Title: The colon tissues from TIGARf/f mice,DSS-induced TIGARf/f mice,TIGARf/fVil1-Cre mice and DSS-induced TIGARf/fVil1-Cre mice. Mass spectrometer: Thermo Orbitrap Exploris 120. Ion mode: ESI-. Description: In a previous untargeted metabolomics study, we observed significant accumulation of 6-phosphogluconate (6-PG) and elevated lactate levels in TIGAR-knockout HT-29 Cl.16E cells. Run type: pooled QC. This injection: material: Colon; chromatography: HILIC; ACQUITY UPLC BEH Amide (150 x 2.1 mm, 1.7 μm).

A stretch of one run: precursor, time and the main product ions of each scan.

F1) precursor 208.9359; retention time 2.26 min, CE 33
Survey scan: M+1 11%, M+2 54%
61.9883  14
84.9924  3
93.9727  14
121.0294  8
149.8066  3
155.0327  3
164.9458  81
177.1047  3
201.0712  4
202.0788  100
202.1034  4
203.0867  42
208.9359  97

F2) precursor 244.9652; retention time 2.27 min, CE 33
59.0139  95
61.9884  36
62.9855  2
106.9186  39
111.0200  4
152.9115  28
198.9044  100
200.9763  7
202.0788  23
203.0463  3
203.0863  10
244.9654  37

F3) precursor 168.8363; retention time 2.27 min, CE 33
65.9818  2
95.0106  2
97.0656  2
111.0201  10
168.8361  100

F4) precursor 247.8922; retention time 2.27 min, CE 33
61.9883  100
63.9925  4
80.9650  2
85.0043  2
134.0470  12
201.8997  17
202.0788  57
203.0864  25
205.8860  3
247.8925  68

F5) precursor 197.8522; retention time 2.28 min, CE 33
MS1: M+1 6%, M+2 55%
61.9884  100
197.8524  34

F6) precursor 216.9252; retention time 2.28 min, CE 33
59.0139  100
61.9884  4
170.8872  2
174.9925  36
202.0788  11
203.0867  6
216.9279  3

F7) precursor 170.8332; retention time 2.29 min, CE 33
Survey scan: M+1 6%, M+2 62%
61.9887  1
141.0452  2
143.0618  7
144.0456  7
170.8332  100

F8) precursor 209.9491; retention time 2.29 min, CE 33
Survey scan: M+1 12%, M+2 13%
61.9884  100
84.9906  7
179.9346  2
202.0788  36
203.0862  19
209.9495  85

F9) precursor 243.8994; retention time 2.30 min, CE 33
59.0138  7
61.9883  100
197.9063  24
202.0788  6
203.0861  2
243.8992  56

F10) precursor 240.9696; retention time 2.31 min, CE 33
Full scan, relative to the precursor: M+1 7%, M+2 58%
59.0139  100
61.9884  7
196.9799  4
202.0788  9
203.0868  4
240.9698  17

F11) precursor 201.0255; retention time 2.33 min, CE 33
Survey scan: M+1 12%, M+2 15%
59.0138  100
61.9883  11
141.9317  4
157.0352  3
159.0150  3
201.0255  68

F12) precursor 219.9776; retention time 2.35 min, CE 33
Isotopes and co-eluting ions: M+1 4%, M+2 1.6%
59.0138  7
61.9884  100
101.9393  4
116.9524  4
127.8895  3
147.9326  3
160.9425  6
173.8821  10
175.9686  3
202.0788  23
203.0862  13
219.9778  29

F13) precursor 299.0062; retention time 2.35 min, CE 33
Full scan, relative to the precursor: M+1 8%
59.0139  88
174.9925  27
202.0788  76
203.0867  35
217.0030  100
263.1736  3

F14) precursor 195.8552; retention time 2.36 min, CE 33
61.9883  100
195.8551  28

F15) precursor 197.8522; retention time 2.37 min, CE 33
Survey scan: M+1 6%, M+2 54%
61.9884  100
72.9932  3
125.9095  4
197.8524  26

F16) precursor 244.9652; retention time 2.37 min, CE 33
59.0138  93
61.9884  22
106.9185  26
152.9115  23
198.9043  100
200.9756  8
202.0788  24
203.0864  13
244.9653  41

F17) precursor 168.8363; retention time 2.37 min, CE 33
72.9932  3
125.0973  1
132.0502  1
168.8363  100

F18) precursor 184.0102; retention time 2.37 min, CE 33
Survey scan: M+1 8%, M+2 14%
59.0140  10
112.1397  5
125.1561  5
130.8628  5
156.0568  10
184.0099  100

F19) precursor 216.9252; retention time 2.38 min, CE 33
59.0138  100
61.9883  3
132.9821  3
174.9924  29
202.0788  7
203.0867  4
216.9270  2

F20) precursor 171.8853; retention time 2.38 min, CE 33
61.9884  52
72.9479  7
125.8925  100
136.8624  6
144.0455  62
165.9148  6
171.8888  37

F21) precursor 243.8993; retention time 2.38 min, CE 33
59.0138  10
61.9884  100
151.9137  2
197.9064  22
202.0788  8
203.0863  3
243.8993  68

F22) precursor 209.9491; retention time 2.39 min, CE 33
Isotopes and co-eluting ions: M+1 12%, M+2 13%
59.0140  4
61.9883  100
84.9906  11
165.9478  9
179.9353  4
202.0788  62
203.0864  29
209.9501  81

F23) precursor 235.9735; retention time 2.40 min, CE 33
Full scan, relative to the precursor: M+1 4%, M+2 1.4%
59.0139  100
132.9705  2
176.9604  3
191.9840  7
202.0788  7
203.0865  3
235.9740  15

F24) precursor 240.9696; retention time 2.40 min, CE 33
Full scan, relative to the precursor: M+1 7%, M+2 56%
59.0138  100
61.9884  6
196.9798  8
202.0788  10
203.0865  5
240.9695  35

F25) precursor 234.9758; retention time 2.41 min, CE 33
59.0138  100
131.9725  4
175.9624  7
190.9860  6
202.0788  9
203.0863  4
234.9758  40

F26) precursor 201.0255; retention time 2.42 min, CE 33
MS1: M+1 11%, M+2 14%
59.0138  100
61.9883  9
141.9319  4
157.0360  4
159.0150  4
201.0255  61

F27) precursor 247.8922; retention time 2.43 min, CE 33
61.9884  100
63.9927  4
123.9169  2
155.9061  3
162.0562  3
201.9002  20
202.0788  50
202.1029  2
203.0865  21
205.8857  2
247.8927  59

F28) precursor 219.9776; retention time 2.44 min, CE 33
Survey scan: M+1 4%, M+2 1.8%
59.0138  9
61.9883  100
116.9527  5
127.8897  3
160.9426  5
173.8823  6
175.9674  3
202.0788  13
203.0874  4
219.9776  22

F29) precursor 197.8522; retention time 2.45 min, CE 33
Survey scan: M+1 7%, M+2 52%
61.9883  100
125.9093  2
197.8521  24

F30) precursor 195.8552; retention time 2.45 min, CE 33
61.9884  100
81.9532  4
82.9611  5
108.9766  2
126.0031  10
195.8555  28

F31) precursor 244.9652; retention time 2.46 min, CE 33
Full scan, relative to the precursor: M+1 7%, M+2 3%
59.0138  100
61.9883  25
106.9184  24
152.9113  17
198.9041  60
200.9753  5
202.0788  18
203.0863  9
244.9653  30

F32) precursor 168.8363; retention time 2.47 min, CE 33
72.9931  1
97.0664  2
122.9271  1
124.9214  2
125.0977  2
155.8928  1
168.8362  100

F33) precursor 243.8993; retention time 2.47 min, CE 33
59.0138  7
61.9883  100
151.9132  2
197.9064  21
202.0788  8
203.0865  5
243.8992  89

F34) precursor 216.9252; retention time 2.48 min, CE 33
59.0138  100
61.9883  4
132.9820  3
174.9924  31
202.0788  9
203.0860  5
216.9265  3

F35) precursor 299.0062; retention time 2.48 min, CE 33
59.0139  29
116.9491  6
174.9925  10
202.0788  50
203.0865  25
211.0286  4
217.0029  100
255.0180  3
255.9258  3
299.0067  10

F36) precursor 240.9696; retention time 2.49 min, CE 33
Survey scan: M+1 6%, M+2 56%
59.0138  100
61.9884  4
183.0665  2
196.9799  6
202.0788  7
203.0871  3
240.9697  33

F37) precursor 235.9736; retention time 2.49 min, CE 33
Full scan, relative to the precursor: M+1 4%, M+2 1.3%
59.0138  100
60.0171  2
132.9705  2
176.9603  3
191.9839  9
202.0788  8
203.0864  4
235.9739  25

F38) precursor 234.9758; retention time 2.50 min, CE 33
59.0138  100
87.9827  3
131.9727  5
175.9624  4
190.9860  6
202.0788  9
203.0860  4
234.9758  32

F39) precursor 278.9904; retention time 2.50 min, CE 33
61.9884  4
79.9579  7
80.9652  17
86.0249  4
106.9812  6
124.0075  25
174.9226  6
176.9015  16
194.0130  100
194.9129  9
202.0788  67
203.0864  30
236.9231  21
278.9897  16

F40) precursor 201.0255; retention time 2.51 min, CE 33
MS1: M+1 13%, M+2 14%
59.0138  100
61.9883  9
141.9318  4
157.0356  4
159.0147  5
201.0254  60

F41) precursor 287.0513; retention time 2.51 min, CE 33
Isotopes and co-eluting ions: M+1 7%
59.0142  3
202.0788  48
203.0862  26
205.0481  100
287.0514  74

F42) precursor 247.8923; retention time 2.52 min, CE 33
56.9201  3
61.9884  100
63.9927  5
201.9000  18
202.0540  4
202.0788  86
203.0862  43
247.8926  56

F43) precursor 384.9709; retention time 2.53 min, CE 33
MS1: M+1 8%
59.0139  12
129.0466  3
168.9892  37
195.7851  3
201.0260  7
202.0788  100
203.0868  44
205.0479  18
220.9204  3
220.9961  4
287.0516  20

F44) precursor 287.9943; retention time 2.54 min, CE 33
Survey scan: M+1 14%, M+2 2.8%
59.0139  100
143.9524  3
202.0788  32
203.0867  18
203.9738  7
206.0526  3
227.9737  8
243.9967  3
287.9945  31

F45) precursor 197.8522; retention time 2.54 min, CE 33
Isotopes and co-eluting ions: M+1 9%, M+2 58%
61.9884  100
197.8523  29

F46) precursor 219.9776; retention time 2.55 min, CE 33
59.0139  18
60.0172  2
61.9884  100
116.9528  9
127.8897  4
160.9424  10
173.8820  9
175.9693  3
202.0788  37
203.0868  16
219.9781  20

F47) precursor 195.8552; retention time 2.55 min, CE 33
61.9883  100
81.9531  8
82.9608  7
86.0248  3
108.9767  3
126.0026  14
195.8551  30

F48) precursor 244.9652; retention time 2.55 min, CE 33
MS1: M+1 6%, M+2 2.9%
59.0138  100
61.9884  13
106.9185  13
152.9113  10
198.9044  33
200.9756  6
202.0788  14
203.0868  8
244.9653  33

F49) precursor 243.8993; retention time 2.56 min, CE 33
59.0137  8
61.9883  100
151.9134  3
197.9061  24
202.0788  6
203.0864  3
243.8989  71

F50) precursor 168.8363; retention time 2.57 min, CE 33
97.0653  2
118.1509  1
168.8363  100

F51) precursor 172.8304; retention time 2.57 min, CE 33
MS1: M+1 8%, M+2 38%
59.0140  5
61.9882  2
146.9922  1
154.9470  5
172.8307  100

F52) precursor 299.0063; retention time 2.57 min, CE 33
59.0139  32
116.9497  2
174.9926  12
202.0788  31
203.0864  14
217.0031  100
255.0182  2
299.0062  6

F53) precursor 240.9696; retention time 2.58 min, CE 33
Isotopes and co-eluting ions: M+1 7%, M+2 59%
59.0138  100
61.9884  4
196.9797  3
202.0788  5
203.0865  2
240.9697  17

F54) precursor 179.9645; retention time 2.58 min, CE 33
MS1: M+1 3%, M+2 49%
59.0138  100

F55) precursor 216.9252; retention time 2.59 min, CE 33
59.0138  100
61.9883  4
132.9817  2
174.9923  29
202.0788  6
203.0864  3
216.9273  2

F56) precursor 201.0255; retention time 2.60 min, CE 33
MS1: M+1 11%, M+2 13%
59.0139  100
61.9884  10
141.9317  4
157.0358  4
159.0152  5
201.0255  61

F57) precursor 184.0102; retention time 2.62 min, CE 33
53.0447  5
59.0141  7
124.0059  5
140.0800  78
184.0101  100

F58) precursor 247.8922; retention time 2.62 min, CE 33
61.9884  100
63.9927  3
80.9649  2
201.8993  19
202.0788  44
203.0867  24
247.8927  62

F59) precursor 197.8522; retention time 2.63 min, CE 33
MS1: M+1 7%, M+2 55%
61.9884  100
197.8522  34

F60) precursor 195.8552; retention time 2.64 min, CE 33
61.9883  100
195.8553  30

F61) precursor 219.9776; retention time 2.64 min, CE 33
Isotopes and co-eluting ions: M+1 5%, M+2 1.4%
59.0139  7
61.9884  100
116.9527  4
127.8900  2
160.9424  3
173.8825  4
202.0788  14
203.0867  7
219.9777  20

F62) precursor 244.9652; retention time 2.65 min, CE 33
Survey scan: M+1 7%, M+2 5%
59.0138  100
61.9883  22
106.9185  15
152.9112  10
198.9041  31
200.9751  4
202.0788  15
203.0865  8
244.9653  25

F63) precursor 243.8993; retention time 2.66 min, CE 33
59.0135  6
61.9880  100
151.9124  2
197.9053  21
202.0788  8
203.0852  4
243.8979  66

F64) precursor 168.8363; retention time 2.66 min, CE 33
51.8975  2
97.0660  2
125.9485  2
168.8362  100

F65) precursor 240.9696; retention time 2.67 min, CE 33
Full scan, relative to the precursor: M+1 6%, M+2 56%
59.0139  100
61.9884  7
196.9799  6
202.0788  6
203.0866  3
240.9697  34

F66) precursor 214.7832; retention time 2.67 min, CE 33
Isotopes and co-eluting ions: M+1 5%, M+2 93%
59.0138  2
61.9883  7
78.9189  55
80.9168  44
94.9102  1
155.9114  1
168.9108  2
170.9737  1
202.0788  24
203.0864  12
214.7831  100

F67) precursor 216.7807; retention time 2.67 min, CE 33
59.0138  100
61.9884  4
78.9188  5
80.9169  6
132.9822  2
135.0450  3
174.9924  31
202.0788  9
203.0868  5
216.7807  12

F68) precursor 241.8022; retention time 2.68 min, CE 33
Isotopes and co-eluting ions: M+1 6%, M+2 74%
59.0138  22
60.0172  9
61.9884  100
197.1551  3
202.0788  38
203.0865  16
241.8022  33

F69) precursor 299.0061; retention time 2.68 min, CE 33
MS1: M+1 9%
59.0138  46
174.9925  15
202.0788  37
203.0863  17
217.0030  100

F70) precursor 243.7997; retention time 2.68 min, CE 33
59.0137  4
61.9882  100
197.9059  24
202.0607  2
202.0788  4
203.0858  3
243.7987  5

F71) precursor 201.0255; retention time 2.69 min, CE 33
59.0139  100
61.9883  6
141.9324  4
157.0350  3
159.0148  3
201.0256  57

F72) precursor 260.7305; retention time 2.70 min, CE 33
61.9883  14
78.9188  54
80.9168  47
111.9547  3
180.9270  3
201.0696  4
202.0542  4
202.0788  95
202.1028  3
203.0860  44
214.8358  5
260.7304  100

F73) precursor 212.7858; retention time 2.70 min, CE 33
59.0138  9
78.9189  93
109.9241  7
153.9149  8
168.9386  3
202.0788  57
203.0865  26
212.7857  100

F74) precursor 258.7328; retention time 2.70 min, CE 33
61.9387  3
78.9188  40
80.9169  22
96.0830  3
142.8864  2
201.0705  3
202.0788  100
203.0864  51
217.8307  2
258.7328  66

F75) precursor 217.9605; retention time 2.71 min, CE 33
59.0138  100
60.0172  42
61.9884  20
80.9168  16
114.9574  28
125.8924  19
158.9471  27
171.8853  36
173.9705  8
174.9926  10
175.9958  22
202.0788  46
203.0864  21
217.9618  46

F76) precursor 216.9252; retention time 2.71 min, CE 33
59.0138  100
61.9884  6
78.9186  4
80.9168  5
135.0451  6
170.8878  4
174.9926  34
202.0788  27
203.0868  12
216.9274  5

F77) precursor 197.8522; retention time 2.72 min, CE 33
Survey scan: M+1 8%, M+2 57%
61.9884  100
197.8523  29

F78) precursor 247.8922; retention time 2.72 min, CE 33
61.9884  100
63.9925  3
201.0711  3
201.8999  20
202.0788  47
203.0867  24
247.8929  63

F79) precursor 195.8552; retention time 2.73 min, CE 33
61.9884  100
195.8553  30

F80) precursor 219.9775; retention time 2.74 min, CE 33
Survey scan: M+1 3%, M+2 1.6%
59.0138  6
61.9883  100
116.9525  4
160.9424  5
173.8826  5
202.0788  12
203.0866  7
219.9776  21

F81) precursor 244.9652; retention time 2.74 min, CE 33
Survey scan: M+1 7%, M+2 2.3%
59.0138  100
61.9883  21
106.9184  15
152.9113  12
198.9041  38
200.9753  6
202.0788  14
203.0865  7
244.9652  31

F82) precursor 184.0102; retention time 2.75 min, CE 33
59.0140  12
61.9887  7
66.0349  8
94.0301  17
140.0201  5
140.0807  5
184.0102  100

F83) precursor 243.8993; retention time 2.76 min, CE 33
59.0137  6
61.9882  100
151.9134  2
197.9059  25
202.0605  3
202.0788  6
203.0861  4
243.8987  69

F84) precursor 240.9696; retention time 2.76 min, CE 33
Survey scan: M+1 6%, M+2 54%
59.0139  100
61.9884  8
196.9799  7
202.0788  7
203.0862  4
240.9698  40

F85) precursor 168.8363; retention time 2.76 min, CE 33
94.9107  1
97.0654  1
126.9033  1
168.8362  100

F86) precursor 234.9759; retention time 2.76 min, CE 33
59.0138  100
87.9827  3
131.9726  5
175.9625  5
190.9860  4
202.0788  7
203.0867  4
234.9758  29

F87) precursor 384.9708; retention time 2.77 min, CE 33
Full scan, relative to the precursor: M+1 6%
59.0140  12
61.9884  9
168.9893  28
201.0264  8
201.0724  4
202.0543  3
202.0788  100
203.0867  57
203.1617  3
207.9037  3

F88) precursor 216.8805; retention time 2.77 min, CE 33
59.0138  100
61.9883  4
132.9815  2
174.9923  30
202.0788  9
203.0865  4
216.8820  3

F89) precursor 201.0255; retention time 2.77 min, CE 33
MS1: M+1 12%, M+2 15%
59.0138  99
61.9882  9
141.9318  5
157.0352  4
159.0146  4
201.0253  100

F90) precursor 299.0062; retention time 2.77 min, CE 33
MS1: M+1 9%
59.0138  45
174.9924  16
201.0705  2
202.0788  32
203.0866  15
217.0031  100

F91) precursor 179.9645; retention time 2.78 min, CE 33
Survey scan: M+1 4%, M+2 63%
59.0141  57
61.9883  100
64.0181  20
